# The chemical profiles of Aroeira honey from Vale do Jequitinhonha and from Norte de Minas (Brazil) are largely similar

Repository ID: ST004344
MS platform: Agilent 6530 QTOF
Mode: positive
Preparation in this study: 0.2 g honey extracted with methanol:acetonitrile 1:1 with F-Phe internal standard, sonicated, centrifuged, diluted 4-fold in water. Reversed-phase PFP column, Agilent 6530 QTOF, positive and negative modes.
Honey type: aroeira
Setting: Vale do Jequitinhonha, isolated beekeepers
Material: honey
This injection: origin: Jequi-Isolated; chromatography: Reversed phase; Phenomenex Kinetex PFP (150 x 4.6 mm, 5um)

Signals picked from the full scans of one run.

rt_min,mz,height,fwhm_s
9.15,353.302,1.1e3,10
9.15,152.980,1.0e3,10
9.16,223.096,2.0e3,6
9.16,141.959,1.2e3,12
9.16,201.123,1.1e3,15
9.17,303.140,1.6e3,7
9.17,377.141,1.4e3,5
9.17,134.893,1.2e3,25
9.17,234.147,1.1e3,10
9.17,142.946,9.7e2,4
9.17,388.132,8.8e2,6
9.18,109.102,2.4e3,6
9.18,315.156,1.7e3,14
9.18,414.270,1.6e3,15
9.18,379.150,1.3e3,6
9.18,119.087,1.2e3,10
9.18,133.103,1.1e3,5
9.18,144.103,9.2e2,2
9.18,176.986,8.9e2,7
9.18,239.114,2.2e3,5
9.18,446.269,2.2e3,4
9.18,281.044,1.1e3,5
9.18,124.991,9.5e2,8
9.19,467.188,3.5e3,4
9.19,387.170,3.0e3,4
9.19,383.300,2.6e3,4
9.19,172.102,2.3e3,3
9.19,323.029,2.2e3,4
9.19,261.035,2.1e3,4
9.19,243.024,2.0e3,3
9.19,143.002,1.9e3,5
9.19,253.052,1.7e3,4
9.19,478.232,1.6e3,3
9.19,439.236,1.5e3,3
9.19,431.206,1.2e3,3
9.19,109.068,1.2e3,3
9.19,415.235,1.1e3,3
9.19,194.118,1.1e3,20
9.19,193.107,1.1e3,4
9.19,323.109,1.0e3,4
9.19,307.061,1.0e3,3
9.19,543.221,9.2e2,3
9.19,511.174,9.0e2,2
9.20,255.091,3.4e3,4
9.20,271.065,2.7e3,4
9.20,455.211,2.2e3,3
9.20,227.097,2.1e3,4
9.20,541.225,2.0e3,4
9.20,199.116,1.7e3,4
9.20,191.074,1.4e3,4
9.20,291.085,1.3e3,3
9.20,314.131,1.2e3,5
9.20,240.115,1.2e3,3
9.20,223.064,1.1e3,6
9.20,447.266,1.1e3,3
9.20,563.109,1.1e3,2
9.20,263.132,1.0e3,4
9.20,509.176,1.0e3,3
9.20,309.097,9.7e2,3
9.20,138.968,9.0e2,4
9.21,279.044,2.3e3,5
9.21,105.071,1.7e3,8
9.21,393.301,1.7e3,9
9.21,399.261,1.3e3,4
9.21,277.096,1.2e3,5
9.21,237.081,1.0e3,5
9.21,345.122,1.0e3,3
9.21,393.123,9.9e2,4
9.21,133.100,9.5e2,5
9.22,111.080,2.5e3,5
9.22,469.131,1.4e3,5
9.22,111.012,1.0e3,8
9.23,427.186,1.2e3,5
9.23,124.037,1.0e3,27
9.24,258.114,3.4e3,4
9.24,318.111,1.3e3,4
9.24,167.107,1.2e3,4
9.24,411.200,1.1e3,4
9.24,303.105,1.0e3,8
9.25,233.135,1.1e3,3
9.25,141.037,1.0e3,18
9.26,228.104,1.1e3,6
9.27,285.126,1.3e3,4
9.27,158.098,1.2e3,4
9.28,319.174,2.7e3,5
9.28,244.941,1.8e3,20
9.28,145.069,1.1e3,2
9.28,162.112,9.9e2,10
9.28,250.146,8.9e2,5
9.29,271.086,2.4e3,4
9.29,217.106,1.2e3,3
9.29,336.111,1.2e3,4
9.29,255.107,1.0e3,4
9.29,134.942,9.0e2,3
9.29,469.134,1.4e3,6
9.29,111.093,1.3e3,7
9.29,193.142,1.2e3,4
9.29,382.148,1.0e3,28
9.30,289.163,3.3e3,6
9.30,169.077,1.2e3,5
9.30,261.049,1.1e3,5
9.30,337.090,1.0e3,4
9.30,204.981,9.9e2,8
9.30,473.829,9.9e2,28
9.31,215.083,2.4e3,4
9.31,441.802,1.6e3,36
9.31,152.982,1.0e3,10
9.31,140.961,9.4e2,6
9.32,303.143,1.5e3,10
9.33,105.035,9.1e2,4
9.34,179.071,1.1e3,16
9.34,109.066,1.4e3,9
9.34,257.097,1.0e3,5
9.35,217.102,1.8e3,5
9.35,399.126,1.3e3,14
9.35,223.098,9.8e2,6
9.36,286.202,2.6e3,5
9.36,399.047,1.9e3,5
9.36,483.147,1.6e3,4
9.36,123.045,1.4e3,7
9.36,132.080,9.9e2,7
9.36,175.004,9.8e2,4
9.37,107.049,3.5e3,4
9.37,249.025,2.1e3,6
9.37,365.108,1.5e3,9
9.37,276.000,1.5e3,4
9.37,139.075,1.4e3,11
9.37,177.994,9.7e2,4
9.37,216.981,9.4e2,12
9.38,265.004,3.6e3,5
9.38,191.002,2.6e3,6
9.38,147.983,1.6e3,5
9.38,244.047,1.5e3,5
9.38,204.012,1.5e3,4
9.38,385.052,1.3e3,3
9.38,172.061,1.3e3,3
9.38,136.078,1.2e3,3
9.38,418.247,1.1e3,2
9.38,275.994,1.1e3,4
9.38,111.011,9.9e2,9
9.38,286.983,9.6e2,4
9.38,372.157,9.5e2,3
9.38,138.964,9.1e2,3
9.39,251.016,2.1e3,4
9.39,153.028,2.0e3,5
9.39,144.175,1.3e3,13
9.39,147.984,1.1e3,5
9.39,450.235,1.1e3,5
9.39,421.024,1.0e3,3
9.39,149.095,1.0e3,5
9.39,371.171,9.6e2,11
9.39,276.956,9.5e2,4
9.40,207.138,1.8e3,4
9.40,316.981,1.1e3,4
9.40,463.170,1.1e3,6
9.40,151.076,9.7e2,8
9.40,273.182,9.6e2,5
9.40,343.130,9.4e2,7
9.40,273.125,2.8e3,5
9.40,373.182,2.3e3,4
9.40,229.099,1.3e3,4
9.40,267.066,9.6e2,5
9.40,167.034,9.6e2,4
9.40,250.086,9.0e2,13
9.40,158.096,8.9e2,6
9.41,388.254,1.8e3,4
9.41,123.117,9.3e2,22
9.41,243.941,9.0e2,20
9.42,371.228,2.5e3,4
9.42,161.059,1.7e3,5
9.42,174.055,1.3e3,13
9.42,225.074,9.8e2,3
9.42,120.953,9.4e2,9
9.43,261.128,2.0e3,24
9.43,297.240,1.6e3,30
9.43,136.112,1.2e3,9
9.43,134.895,9.8e2,12
9.44,152.982,1.1e3,11
9.44,477.823,8.9e2,6
9.45,270.090,1.7e3,3
9.45,257.129,1.2e3,5
9.45,167.036,1.1e3,19
9.45,382.150,1.1e3,6
9.45,153.139,8.9e2,3
9.45,245.137,1.2e3,4
9.45,111.044,1.1e3,17
9.46,176.071,1.8e3,6
9.46,315.153,1.5e3,8
9.46,335.099,1.3e3,8
9.46,347.124,1.3e3,3
9.46,126.968,1.1e3,5
9.47,334.155,2.8e3,5
9.47,185.109,2.5e3,5
9.47,305.153,2.1e3,11
9.47,257.134,1.0e3,10
9.47,261.044,9.9e2,23
9.47,207.033,9.0e2,6
9.48,287.140,3.1e3,4
9.48,261.129,1.7e3,8
9.48,216.126,1.5e3,14
